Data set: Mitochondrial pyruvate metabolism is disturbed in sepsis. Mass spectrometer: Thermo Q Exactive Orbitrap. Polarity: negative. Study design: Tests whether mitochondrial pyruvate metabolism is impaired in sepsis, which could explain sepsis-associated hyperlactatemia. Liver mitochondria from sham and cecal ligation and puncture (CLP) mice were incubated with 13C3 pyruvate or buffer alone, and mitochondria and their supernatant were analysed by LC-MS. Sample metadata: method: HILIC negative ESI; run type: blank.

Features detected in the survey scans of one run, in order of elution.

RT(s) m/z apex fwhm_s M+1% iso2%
1011 147.030 1.2e6 5 - -
1012 161.046 1.1e7 13 - -
1012 258.134 2.0e6 43 - -
1012 189.040 3.1e5 39 - -
1020 130.944 1.1e7 9 - -
1020 191.020 6.9e6 25 - -
1022 161.046 1.0e7 13 - -
1022 147.030 1.2e6 10 - -
1024 147.030 1.2e6 7 - -
1027 129.056 1.1e7 3 - -
1027 284.113 7.9e5 37 - -
1030 129.056 1.1e7 5 7 -
1031 181.009 4.0e5 311 - -
1031 147.030 1.2e6 4 - -
1034 116.072 3.2e5 51 - -
1036 144.067 6.2e6 41 7 -
1037 226.069 7.5e5 38 - -
1039 286.238 4.1e5 49 - -
1040 161.046 1.1e7 26 - -
1040 100.934 7.7e6 82 - -
1045 147.030 1.2e6 3 - -
1049 170.082 8.1e6 44 9 -
1051 145.087 1.1e7 23 8 -
1052 286.129 1.2e6 52 - -
1053 147.030 1.1e6 3 - -
1053 282.097 8.0e5 33 - -
1053 195.066 4.9e5 445 - -
1059 175.097 7.0e6 44 8 -
1059 147.030 1.2e6 11 - -
1060 161.046 1.1e7 10 - -
1060 165.019 1.3e6 29 - -
1060 217.071 3.5e5 106 - -
1063 130.944 1.1e7 5 - -
1063 159.066 1.5e6 72 - -
1064 167.035 1.3e6 34 - -
1067 187.097 4.7e6 43 10 -
1067 143.108 3.8e6 41 - -
1067 286.165 2.4e6 61 - -
1067 274.165 1.1e6 60 - -
1067 236.092 5.4e5 46 - -
1067 138.092 3.7e5 81 - -
1069 161.046 1.1e7 13 - -
1069 182.118 1.6e6 56 - -
1070 147.030 1.2e6 5 - -
1070 287.168 3.9e5 46 - -
1071 238.072 4.1e5 32 - -
1074 139.040 4.8e5 492 - -
1074 303.191 4.6e5 91 - -
1074 128.108 7.9e5 41 - -
1078 157.051 1.7e6 37 - -
1078 205.035 4.7e5 28 - -
1084 147.030 1.3e6 5 - -
1084 141.019 5.2e5 8 - -
1090 243.123 3.7e5 47 - -
1092 147.030 1.3e6 8 - -
1095 130.944 1.1e7 3 - -
1095 147.030 1.2e6 7 - -
1097 243.171 4.0e5 64 - -
1100 143.071 2.6e6 54 8 -
1101 137.024 1.3e6 42 - -
1101 147.030 1.2e6 6 - -
1101 353.160 3.1e5 8 - -
1101 195.150 6.0e5 50 - -
1106 368.152 4.0e5 385 - -
1108 147.030 1.2e6 4 - -
1111 147.030 1.3e6 5 - -
1111 228.087 5.2e5 69 - -
1115 353.160 3.2e5 15 - -
1118 147.030 1.3e6 5 - -
1118 154.051 1.2e6 30 - -
1118 186.973 7.7e5 192 - -
1118 219.087 4.1e5 27 - -
1118 201.025 4.0e5 141 - -
1119 230.139 7.8e5 38 - -
1120 130.944 1.1e7 2 - -
1121 147.030 1.3e6 9 - -
1121 203.092 3.3e5 51 - -
1123 186.113 4.2e6 48 11 -
1127 231.087 7.8e5 57 - -
1130 100.934 7.4e6 42 - -
1131 147.030 1.4e6 7 - -
1131 282.170 3.5e5 45 - -
1133 169.012 3.3e5 178 - -
1133 131.046 4.7e5 58 - -
1134 185.043 3.0e5 148 - -
1138 115.922 6.9e5 3 - -
1138 212.092 1.1e6 142 - -
1143 147.030 1.3e6 3 - -
1145 225.160 4.6e5 38 - -
1145 178.087 1.4e6 48 11 -
1147 296.185 6.3e5 123 - -
1148 273.181 3.8e5 95 - -
1150 147.030 1.3e6 8 - -
1151 260.186 3.7e5 64 - -
1157 353.160 3.3e5 53 - -
1158 221.139 3.3e5 77 - -
1159 103.040 6.4e6 272 - -
1159 147.030 1.5e6 9 - -
1159 260.149 1.3e6 69 - -
1159 99.082 1.2e6 33 - -
1159 185.045 3.3e5 229 - -
1161 157.087 1.1e7 60 9 -
1162 171.066 3.2e6 41 - -
1162 169.062 9.9e5 28 - -
1162 239.089 3.3e5 33 - -
1162 141.019 5.5e5 4 - -
1165 141.019 4.8e5 5 - -
1165 239.140 1.3e6 37 - -
1167 285.181 5.3e5 59 - -
1167 240.087 6.7e5 37 - -
1168 282.134 5.1e5 42 - -
1171 161.046 1.1e7 3 - -
1171 163.040 7.7e5 40 - -
1173 173.101 4.6e5 71 - -
1174 172.098 4.9e6 137 - -
1176 284.113 4.7e5 120 - -
1177 199.097 5.0e5 43 - -
1178 147.030 1.4e6 7 - -
1180 187.097 5.9e6 28 - -
1182 353.160 3.1e5 19 - -
1182 147.030 1.4e6 6 - -
1182 203.129 5.5e5 83 - -
1184 222.150 5.9e5 96 - -
1184 188.101 5.4e5 25 - -
1185 217.048 5.7e5 18 - -
1185 151.076 4.1e5 20 - -
1187 195.100 6.5e5 28 - -
1188 286.238 9.4e5 52 17 -
1189 353.160 3.1e5 10 - -
1190 97.066 3.9e5 43 - -
1191 147.030 1.5e6 8 - -
1191 172.106 4.0e5 34 - -
1193 252.087 4.7e5 26 - -
1194 250.108 4.7e6 34 - -
1197 171.103 4.0e6 37 - -
1199 147.030 1.4e6 5 - -
1199 185.129 4.5e5 41 - -
1201 251.111 6.9e5 30 - -
1202 161.046 1.1e7 4 - -
1202 147.030 1.6e6 8 - -
1202 169.087 1.4e6 110 10 -
1203 100.077 5.2e5 23 - -
1203 353.160 3.0e5 6 - -
1205 187.117 4.0e5 29 - -
1209 147.041 1.3e6 23 - -
1211 103.040 6.3e6 32 - -
1211 75.009 3.9e6 259 - -
1211 161.046 1.1e7 16 - -
1211 214.108 2.7e6 50 - -
1211 147.030 1.5e6 27 - -
1211 125.097 9.2e5 79 - -
1212 198.113 2.6e6 44 - -
1214 215.111 3.4e5 47 - -
1215 256.228 8.9e5 39 18 -
1215 399.322 3.6e5 30 - -
1216 154.124 1.2e6 23 - -
1218 246.170 3.1e5 50 - -
1219 224.165 3.3e5 38 - -
1222 189.077 6.4e5 36 - -
1224 200.129 4.9e6 31 11 -
1226 290.196 3.3e5 108 - -
1226 353.160 3.2e5 6 - -
1228 227.176 4.5e5 37 - -
1230 298.201 5.1e5 65 - -
1236 147.030 1.4e6 3 - -
1240 147.030 1.5e6 24 - -
1240 183.122 8.3e5 38 - -
1242 182.118 7.3e6 39 - -
1245 272.113 1.2e6 52 - -
1245 295.201 9.8e5 27 - -
1246 160.109 3.5e5 21 - -
1247 319.211 3.6e5 14 - -
1247 369.175 3.1e5 23 - -
1248 241.105 2.0e6 20 - -
1248 219.102 3.7e5 25 - -
1250 161.109 4.6e5 25 - -
1253 243.142 5.3e5 28 - -
1254 184.098 3.9e6 26 - -
1254 159.106 8.6e5 7 - -
1254 124.113 3.5e5 20 - -
1255 168.103 1.0e6 50 - -
1256 185.101 3.6e5 25 - -
1257 279.207 3.6e6 25 20 -
1257 339.227 2.2e6 25 19 -
1258 143.127 1.5e6 20 - -
1258 187.117 8.2e5 31 - -
1259 253.119 7.9e5 23 - -
1261 186.113 8.9e6 30 - -
1261 256.118 2.4e6 128 14 -
1261 168.067 1.6e6 53 - -
1261 144.103 9.5e5 109 - -
1261 122.061 9.2e5 46 - -
1261 147.020 8.6e5 811 - -
1261 137.085 7.8e5 23 - -
1261 126.092 4.8e5 35 - -
1263 353.160 3.2e5 14 - -
1264 253.191 9.3e5 27 - -
1266 313.212 1.7e6 32 18 -
1266 115.920 7.1e5 5 - -
1266 252.087 4.5e5 34 - -
1267 259.137 4.8e5 30 - -
1268 287.197 4.0e5 81 - -
1269 185.028 5.2e6 31 9 5
1269 302.196 7.6e5 45 - -
1269 328.248 3.5e5 22 - -
1273 273.189 3.4e5 35 - -
1273 252.123 1.8e6 29 - -
1275 212.165 4.2e6 32 13 -
1275 272.186 2.0e6 36 - -
1275 226.072 3.1e5 136 - -
1276 147.030 1.4e6 35 - -
1276 271.154 7.3e5 39 - -
1277 287.241 3.8e5 27 - -
1278 312.180 9.5e5 25 18 -
1279 352.157 2.4e6 390 13 -
1279 228.132 3.3e5 19 - -
1279 286.238 2.2e6 30 - -
1279 326.196 1.2e6 31 - -
1279 243.123 7.8e5 24 - -
1279 245.139 5.8e5 31 - -
1281 227.128 2.5e6 21 - -
1281 114.101 6.8e5 19 - -
1282 197.082 3.6e5 35 - -
1283 239.090 9.4e5 18 - -
1283 215.092 6.3e5 23 - -
1283 198.077 4.2e5 278 - -
1283 372.201 3.4e5 21 - -
1283 241.108 3.2e5 21 - -
1284 113.097 9.1e6 21 - -
1284 143.071 3.0e6 27 - -
1284 214.145 2.4e6 24 - -
1284 246.134 9.2e5 25 - -
1284 211.061 3.3e5 26 - -
1285 100.934 9.5e6 211 - -
1286 215.148 3.1e5 25 - -
1287 367.160 3.7e5 16 - -
1288 185.045 3.2e5 9 - -
1288 269.113 6.8e5 23 - -
1289 244.118 1.3e6 29 - -
1290 214.108 2.7e6 32 12 -
1290 313.248 3.1e5 27 - -
1290 280.131 3.2e5 27 - -
1292 130.087 6.9e5 51 - -
1292 371.290 3.7e5 17 - -
1294 161.046 1.1e7 11 - -
1294 185.045 3.0e5 121 - -
1295 209.137 3.8e5 39 - -
1295 287.168 3.0e5 89 - -
1297 298.237 6.7e5 24 - -
1298 174.077 7.3e5 17 - -
1298 174.085 3.1e5 24 - -
1298 386.253 3.0e5 50 - -
1299 257.150 4.2e5 68 - -
1300 298.128 7.5e5 38 - -
1301 226.144 8.8e6 70 - -
1303 173.082 3.7e6 27 - -
1303 128.108 2.3e6 20 - -
1303 265.130 3.7e5 20 - -
1305 134.895 4.3e5 32 - -
1306 171.103 6.1e6 34 10 -
1306 184.098 5.5e6 20 - -
1306 153.056 2.3e6 104 9 -
1306 216.124 1.3e6 19 - -
1306 422.202 4.6e5 17 - -
1307 294.131 3.6e5 17 - -
1308 395.148 8.1e5 52 - -
1308 268.227 3.7e5 19 - -
1309 464.105 7.6e5 48 - -
1310 157.106 1.2e6 32 - -
1310 242.103 1.0e6 54 - -
1310 441.296 6.2e5 13 28 -
1310 275.168 3.1e5 28 - -
1310 185.101 4.8e5 19 - -
1311 266.133 3.8e5 27 - -
1312 388.269 3.7e5 26 - -
1313 274.165 2.0e6 29 - -
1313 192.139 1.8e6 25 - -
1313 317.207 5.8e5 31 - -
1313 297.217 3.7e5 27 - -
1314 230.139 1.5e6 24 11 -
1314 264.136 9.2e5 30 - -
1314 270.097 3.3e5 45 - -
1316 280.154 9.7e5 39 - -
1316 255.072 4.5e5 71 - -
1317 194.118 7.1e5 28 - -
1317 240.069 3.9e5 14 - -
1320 250.119 4.6e5 24 - -
1323 211.097 5.6e5 36 - -
1323 337.284 4.8e5 81 - -
1323 316.175 4.8e5 95 - -
1324 169.051 5.2e5 13 - -
1326 232.155 3.4e5 37 - -
1327 272.186 6.3e6 25 15 -
1328 159.122 6.0e5 65 - -
1329 397.306 3.0e5 41 - -
1329 213.169 3.2e5 35 - -
1331 161.046 1.1e7 10 - -
1331 158.119 6.8e6 107 - -
1331 230.103 4.5e6 19 10 -
1331 199.097 9.2e5 31 - -
1331 510.329 4.5e5 20 - -
1331 236.092 4.4e5 24 - -
1332 284.222 4.5e6 28 - -
1332 302.260 5.3e5 21 - -
1332 529.422 3.2e5 26 - -
1333 269.121 5.5e5 50 - -
1333 314.232 3.6e5 21 - -
1334 285.225 7.7e5 28 - -
1335 301.256 7.7e6 24 - -
1335 168.139 2.3e6 16 9 -
1335 325.248 5.8e5 42 - -
1335 186.085 3.1e5 65 - -
1335 169.050 4.2e5 5 - -
1336 271.202 3.0e5 121 - -
1336 286.238 2.4e6 34 - -
1336 220.098 3.2e5 67 - -
1337 268.118 3.5e6 57 - -
1337 201.124 1.6e6 18 - -
1337 273.181 6.3e5 26 - -
1337 231.171 5.5e5 21 - -
1337 169.050 4.3e5 3 - -
1338 154.124 7.7e5 25 - -
1338 287.241 4.1e5 32 - -
1339 185.082 3.1e6 59 - -
1339 256.191 3.2e5 72 - -
1340 227.176 1.5e6 31 - -
1342 286.129 8.9e5 92 - -
1342 161.046 1.1e7 18 - -
1342 224.129 4.9e6 55 13 -
1343 240.124 5.4e6 79 13 -
1343 196.061 4.3e6 15 10 -
1343 125.061 2.3e6 55 - -
1343 226.108 1.8e6 53 - -
1343 255.134 8.0e5 16 - -
1343 143.091 3.1e5 32 - -
1343 174.113 1.3e6 38 - -
1343 212.979 5.7e5 14 - -
1343 169.051 5.0e5 12 - -
1343 401.337 4.2e5 33 - -
1344 192.103 3.8e5 62 - -
1347 168.989 1.3e6 14 - -
1348 237.160 1.1e6 19 - -
1350 116.929 1.1e7 6 - -
1350 142.087 4.2e6 29 - -
1350 254.085 8.5e5 19 - -
1350 283.165 5.9e5 20 - -
1350 319.141 4.4e5 16 - -
1351 213.124 3.0e6 18 10 -
1351 314.269 9.2e5 17 - -
1351 312.144 4.8e5 115 - -
1351 357.274 3.8e5 32 - -
1351 311.196 3.3e5 54 - -
1351 274.201 1.4e6 37 16 -
1353 283.118 1.1e6 18 - -
1354 266.139 1.6e6 30 - -
1354 314.123 3.0e5 44 - -
1354 385.306 3.4e5 29 - -
1355 269.186 4.1e5 40 - -
1355 155.108 4.5e5 41 - -
1357 352.157 1.4e6 104 - -
1357 257.186 4.8e5 40 - -
1357 209.166 9.3e6 21 13 -
1357 157.087 7.3e6 43 - -
1357 115.040 5.2e6 108 - -
1357 147.030 1.1e6 140 - -
1357 255.171 5.3e5 38 - -
1357 169.051 5.2e5 9 - -
1357 299.160 3.6e5 27 - -
1358 270.243 6.5e6 28 - -
1358 201.077 1.3e6 27 - -
1358 239.140 5.6e5 27 - -
1362 271.246 1.1e6 27 - -
1362 238.072 3.3e5 14 - -
1363 260.149 8.8e6 16 - -
1363 185.129 1.4e6 20 - -
1363 212.137 1.0e6 24 - -
1363 99.009 1.0e6 5 - -
1363 271.056 6.0e5 15 - -
1365 209.129 6.8e5 21 - -
1365 261.153 1.2e6 14 - -
1366 264.123 1.4e6 20 18 -
1368 169.051 5.3e5 34 - -
1369 178.087 1.2e6 24 - -
1369 99.009 1.0e6 5 - -
1369 278.115 2.0e6 18 13 33
1369 302.160 1.0e6 34 - -
1370 127.076 5.3e6 25 8 -
1370 85.030 2.4e6 102 - -
1370 299.196 3.9e5 25 - -
1370 183.102 3.3e6 14 11 -
1370 113.061 2.7e6 23 - -
1370 115.076 2.0e6 19 - -
1370 330.154 7.1e5 20 - -
1370 139.113 6.9e5 15 - -
1370 149.061 3.9e5 22 - -
1370 172.106 3.5e5 19 - -
1371 358.058 6.9e5 14 - -
1371 501.281 5.2e5 13 - -
1371 357.237 3.7e5 20 - -
1371 286.184 3.1e5 21 - -
